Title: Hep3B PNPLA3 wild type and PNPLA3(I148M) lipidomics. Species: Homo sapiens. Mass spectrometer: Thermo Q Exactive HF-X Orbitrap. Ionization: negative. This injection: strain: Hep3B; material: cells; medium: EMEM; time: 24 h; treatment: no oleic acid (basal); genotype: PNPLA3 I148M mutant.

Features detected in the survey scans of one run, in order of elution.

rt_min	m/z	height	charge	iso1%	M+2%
24.56	1008.9003	4.3e4	-	-	-
24.57	1027.8661	3.2e5	-	-	-
24.57	735.5819	3.1e5	1	49	-
24.59	795.5879	5.4e4	-	-	-
24.59	529.4718	4.7e4	-	-	-
24.65	649.5118	5.5e4	-	-	-
24.66	457.3883	7.6e4	-	-	-
24.66	723.6861	5.4e4	1	64	-
24.68	763.6044	1.2e5	-	-	-
24.71	777.6340	1.3e5	-	-	-
24.71	249.0297	3.8e4	-	-	-
24.72	719.5868	1.4e5	-	-	-
24.72	1007.8973	5.1e4	-	-	-
24.74	738.5830	5.9e4	-	-	-
24.74	812.5853	5.5e4	-	-	-
24.74	764.6079	3.9e4	-	-	-
24.75	861.5922	1.0e5	1	33	-
24.79	844.5956	1.4e5	1	42	-
24.79	667.6252	9.5e4	-	-	-
24.79	720.5899	6.1e4	-	-	-
24.82	1029.8726	9.6e4	-	-	-
24.82	571.4762	4.5e4	-	-	-
24.82	810.9102	4.0e4	-	-	-
24.83	839.6187	9.3e4	-	-	-
24.83	248.8863	4.5e4	-	-	-
24.85	816.6070	3.8e4	-	-	-
24.86	657.4747	7.0e4	-	-	-
24.86	248.9450	4.7e4	-	-	-
24.86	249.0306	4.3e4	-	-	-
24.88	570.5180	4.1e4	-	-	-
24.89	762.6009	2.3e5	-	-	-
24.89	1079.8583	3.9e4	-	-	-
24.92	793.6292	3.2e5	-	-	-
24.92	1095.8533	1.2e5	-	-	-
24.92	249.0345	3.8e4	-	-	-
24.94	798.6061	3.7e5	1	34	-
24.95	715.6130	1.1e5	-	-	-
24.95	214.4104	7.9e4	-	-	-
24.95	685.5060	6.8e4	-	-	-
24.95	751.7167	4.5e4	-	-	-
24.95	599.5081	3.9e4	-	-	-
24.95	823.6235	3.8e4	-	-	-
24.96	815.6042	1.7e5	-	-	-
24.98	713.5377	4.8e4	-	-	-
24.98	658.4777	4.2e4	-	-	-
24.99	825.6325	4.4e4	-	-	-
25.01	843.5927	2.6e5	-	-	-
25.01	232.9302	1.3e5	-	-	-
25.01	1141.8433	4.8e4	-	-	-
25.03	236.9299	3.3e5	-	-	-
25.03	656.8854	2.8e5	1	10	-
25.03	233.9302	2.4e5	-	-	-
25.03	204.9399	2.3e5	-	-	-
25.03	234.9292	2.2e5	-	-	-
25.03	230.9313	1.9e5	-	-	-
25.03	724.8729	1.9e5	-	-	-
25.03	238.9318	1.9e5	-	-	-
25.03	792.8598	1.6e5	-	-	-
25.03	202.9391	1.5e5	-	-	-
25.03	206.9420	1.2e5	-	-	-
25.03	203.9405	1.1e5	-	-	-
25.03	808.8350	7.1e4	-	-	-
25.03	860.8488	6.5e4	-	-	-
25.03	235.9306	6.2e4	-	-	-
25.03	786.8437	4.7e4	-	-	-
25.03	854.8298	4.1e4	-	-	-
25.03	556.8803	4.1e4	-	-	-
25.04	400.9091	3.8e5	-	-	-
25.04	446.9054	3.0e5	1	7	-
25.04	468.8965	3.0e5	-	-	-
25.04	536.8843	2.8e5	-	-	-
25.04	514.8926	2.3e5	-	-	-
25.04	604.8718	2.2e5	-	-	-
25.04	582.8799	1.8e5	1	16	-
25.04	498.9160	1.7e5	1	19	-
25.04	367.9065	1.6e5	1	19	-
25.04	672.8592	1.2e5	-	-	-
25.04	650.8674	1.2e5	-	-	-
25.04	740.8474	1.0e5	-	-	-
25.04	718.8545	9.0e4	-	-	-
25.04	634.8912	8.6e4	-	-	-
25.04	435.8939	8.1e4	-	-	-
25.04	598.8545	7.4e4	-	-	-
25.04	371.9009	6.7e4	-	-	-
25.04	439.8884	6.1e4	-	-	-
25.04	552.8582	5.7e4	-	-	-
25.04	216.9806	5.6e4	-	-	-
25.04	254.9168	5.4e4	-	-	-
25.04	702.8790	5.2e4	-	-	-
25.04	620.8463	5.0e4	-	-	-
25.04	472.9163	4.9e4	-	-	-
25.04	390.8706	4.7e4	-	-	-
25.04	203.9283	4.5e4	-	-	-
25.04	802.8183	4.2e4	-	-	-
25.04	692.8550	4.2e4	-	-	-
25.04	666.8426	4.1e4	-	-	-
25.04	506.9815	3.9e4	-	-	-
25.06	202.9284	3.5e5	-	-	-
25.06	430.9281	2.8e5	1	17	11
25.06	299.9190	2.7e5	1	15	-
